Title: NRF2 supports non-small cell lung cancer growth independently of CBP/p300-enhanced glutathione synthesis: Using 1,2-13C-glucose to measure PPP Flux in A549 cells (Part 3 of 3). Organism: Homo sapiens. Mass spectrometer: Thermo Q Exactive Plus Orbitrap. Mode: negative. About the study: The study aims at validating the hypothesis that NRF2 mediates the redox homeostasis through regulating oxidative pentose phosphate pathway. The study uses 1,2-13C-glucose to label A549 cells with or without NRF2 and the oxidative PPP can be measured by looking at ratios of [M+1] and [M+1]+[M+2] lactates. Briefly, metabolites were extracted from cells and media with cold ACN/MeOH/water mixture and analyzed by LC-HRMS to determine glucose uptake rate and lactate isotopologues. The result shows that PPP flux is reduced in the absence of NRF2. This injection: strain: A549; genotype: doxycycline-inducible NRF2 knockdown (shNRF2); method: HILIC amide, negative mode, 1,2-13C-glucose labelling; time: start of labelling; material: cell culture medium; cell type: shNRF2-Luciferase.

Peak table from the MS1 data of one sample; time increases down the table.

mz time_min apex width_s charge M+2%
248.841 1.83 1.6e5 2 - -
168.066 1.83 1.2e5 12 - -
370.916 1.83 8.4e4 14 - -
235.072 1.84 8.1e4 11 - -
312.172 1.84 7.0e4 10 - -
127.000 1.84 1.1e6 2 - -
337.906 1.84 5.8e5 65 - -
287.984 1.84 7.0e4 11 - -
249.096 1.85 3.2e5 2 - -
85.028 1.85 2.4e5 18 - -
178.050 1.85 1.9e5 8 - -
392.846 1.85 1.7e5 14 - -
125.899 1.85 8.1e4 6 - -
383.881 1.85 4.7e5 37 - -
135.019 1.85 1.3e5 23 - -
159.102 1.85 1.1e5 9 - -
66.008 1.85 8.5e4 6 - -
103.039 1.85 7.4e4 12 - -
268.094 1.85 6.4e4 13 - -
61.971 1.85 1.4e5 6 - -
255.196 1.86 6.2e4 9 - -
135.970 1.86 9.4e5 1 - -
242.043 1.86 6.6e5 24 - -
132.922 1.86 1.2e5 34 - -
298.060 1.87 8.0e4 27 - -
604.851 1.87 7.1e4 10 - -
87.044 1.87 1.8e5 15 - -
337.236 1.87 8.0e4 16 - -
127.000 1.88 9.7e5 2 1 -
179.037 1.88 7.0e5 2 - -
261.134 1.88 1.2e5 7 - -
262.989 1.88 9.0e4 5 - -
117.927 1.88 9.5e5 1 - -
135.970 1.88 9.4e5 1 - -
126.904 1.88 1.7e5 12 - -
248.998 1.88 1.1e5 11 - -
62.003 1.88 1.1e5 3 - -
278.972 1.88 1.1e5 3 - -
99.924 1.88 1.0e5 2 - -
100.932 1.88 1.8e5 9 - -
201.905 1.88 8.1e4 4 - -
119.016 1.89 1.0e6 3 - -
158.938 1.89 9.1e5 7 1 -
114.933 1.89 5.0e5 6 - -
135.894 1.89 1.5e5 5 - -
99.044 1.89 1.4e5 5 - -
171.831 1.89 8.4e4 4 - -
132.899 1.89 6.4e4 7 - -
118.926 1.89 3.5e5 5 - -
136.891 1.89 3.4e5 5 - -
101.060 1.89 2.2e5 60 - -
159.938 1.89 1.7e5 5 - -
273.883 1.89 9.3e4 3 - -
167.023 1.89 7.8e4 3 - -
161.913 1.90 2.4e5 6 - -
99.924 1.90 1.3e5 2 - -
134.894 1.91 1.1e6 3 - -
179.037 1.91 7.3e5 12 - -
272.883 1.91 4.0e5 6 - -
256.961 1.91 9.8e4 2 - -
144.922 1.91 6.9e4 3 - -
135.970 1.91 1.0e6 7 - -
73.028 1.91 5.4e5 16 - -
180.037 1.91 7.3e4 39 - -
134.894 1.92 8.7e5 2 - -
171.873 1.92 9.9e4 7 - -
339.200 1.92 9.0e4 40 - -
156.944 1.93 8.6e4 5 - -
137.023 1.93 7.0e4 5 - -
147.962 1.93 6.6e4 6 - -
60.019 1.93 2.0e5 1 - -
379.252 1.93 1.0e5 1 - -
265.148 1.93 9.5e4 5 - -
223.046 1.93 9.0e4 12 - -
248.948 1.93 6.4e4 1 - -
109.039 1.94 2.0e5 2 - -
142.974 1.94 1.3e5 17 - -
158.081 1.94 8.6e4 10 - -
127.000 1.95 9.4e5 2 - -
249.100 1.95 4.8e5 8 - -
238.135 1.95 3.6e5 4 1 -
298.156 1.96 1.4e5 5 - -
86.023 1.96 1.3e5 23 - -
125.899 1.96 8.0e4 3 - -
117.055 1.96 2.1e5 7 - -
131.060 1.96 8.7e4 4 - -
127.000 1.97 1.0e6 3 - -
248.843 1.97 3.6e5 2 - -
282.252 1.97 7.0e4 20 - -
248.948 1.97 8.7e4 5 - -
120.056 1.98 8.4e4 9 - -
121.029 1.98 6.0e5 1 - -
248.849 1.98 3.8e5 2 - -
109.039 1.98 2.1e5 6 - -
166.017 1.98 1.4e5 4 - -
305.023 1.98 7.7e4 8 - -
298.060 1.98 6.5e4 4 - -
119.016 1.99 9.6e5 6 - -
258.046 1.99 4.5e5 14 - -
200.129 1.99 8.6e4 7 - -
248.998 1.99 7.9e4 4 - -
92.024 2.00 1.2e5 19 - -
71.013 2.00 1.8e5 7 - -
62.003 2.00 1.2e5 8 - -
266.078 2.00 7.4e4 5 - -
127.000 2.01 9.2e5 4 - -
98.023 2.01 9.2e5 8 - -
299.259 2.01 6.5e4 10 - -
61.988 2.02 2.2e5 3 - -
286.912 2.02 1.7e5 3 - -
390.847 2.02 1.4e5 5 - -
122.071 2.02 6.5e4 2 - -
167.877 2.02 3.3e5 36 - -
249.002 2.02 8.3e4 5 - -
114.935 2.03 4.9e5 65 - -
169.877 2.03 2.9e5 14 - -
237.951 2.03 8.8e4 8 - -
236.953 2.03 5.7e5 3 - -
132.867 2.03 3.3e5 2 - -
157.993 2.03 6.3e4 6 - -
257.819 2.04 1.7e5 1 - -
255.822 2.04 1.7e5 1 - -
213.879 2.04 1.6e5 1 - -
230.035 2.04 2.6e5 3 - -
116.971 2.04 1.9e5 1 - -
196.903 2.04 1.9e5 5 - -
316.890 2.04 1.4e5 4 - -
125.899 2.04 1.3e5 3 - -
187.047 2.04 1.3e5 3 - -
144.040 2.04 9.2e4 3 - -
219.054 2.04 7.5e4 6 - -
201.017 2.04 7.0e4 2 - -
186.076 2.04 6.9e4 3 - -
132.899 2.04 1.1e6 1 - -
310.036 2.04 6.7e5 2 1 -
119.946 2.04 5.8e5 4 - -
431.229 2.04 3.6e5 3 1 -
121.943 2.04 2.2e5 4 - -
122.975 2.04 2.1e5 4 - -
273.057 2.04 1.6e5 3 - -
145.013 2.04 8.5e4 2 - -
208.072 2.04 7.9e4 4 - -
98.966 2.04 7.8e4 2 - -
239.060 2.04 7.5e4 4 - -
164.034 2.04 6.7e4 2 - -
127.025 2.04 6.7e4 2 - -
241.050 2.04 6.5e4 4 - -
135.970 2.05 1.1e6 5 - -
248.846 2.05 4.7e5 9 - -
162.842 2.05 3.4e5 4 - -
228.027 2.05 2.1e5 6 - -
186.924 2.05 1.4e5 2 - -
302.091 2.05 1.4e5 2 - -
277.096 2.05 1.4e5 2 - -
201.036 2.05 1.3e5 5 - -
172.829 2.05 1.2e5 3 - -
303.049 2.05 1.1e5 4 - -
275.982 2.05 1.1e5 2 - -
176.038 2.05 1.1e5 4 - -
240.028 2.05 9.6e4 4 - -
357.078 2.05 9.1e4 2 - -
315.181 2.05 8.4e4 2 - -
127.947 2.05 7.8e4 5 - -
242.103 2.05 7.7e4 5 - -
298.052 2.05 7.3e4 3 - -
196.910 2.05 7.1e4 4 - -
406.987 2.05 6.9e4 2 - -
306.010 2.05 6.6e4 5 - -
329.064 2.05 6.6e4 3 - -
224.989 2.05 6.5e4 2 - -
199.000 2.05 6.3e4 6 - -
132.867 2.05 7.5e5 1 - -
159.905 2.05 2.6e5 3 - -
222.968 2.05 2.5e5 11 - -
170.832 2.05 2.1e5 6 - -
176.960 2.05 1.5e5 3 - -
129.990 2.05 1.2e5 6 - -
262.784 2.05 8.9e4 4 - -
199.953 2.05 8.3e4 6 - -
268.801 2.05 7.8e4 5 - -
277.978 2.05 7.8e4 1 - -
399.107 2.05 7.5e4 3 - -
171.831 2.06 6.4e5 14 - -
160.935 2.06 6.4e5 2 - -
164.839 2.06 3.0e5 4 - -
116.971 2.06 2.6e5 1 - -
168.835 2.06 1.4e5 4 - -
166.834 2.06 1.3e5 3 - -
302.064 2.06 1.1e5 4 - -
328.062 2.06 7.9e4 4 - -
138.970 2.06 7.5e4 2 - -
266.804 2.06 6.7e4 3 - -
168.857 2.06 6.6e4 3 - -
210.842 2.06 6.5e4 4 - -
130.956 2.06 8.0e5 2 - -
103.972 2.06 6.3e5 3 - -
174.963 2.06 4.3e5 3 - -
249.103 2.06 3.6e5 2 - -
371.105 2.06 3.6e5 4 1 -
238.913 2.06 3.4e5 2 - -
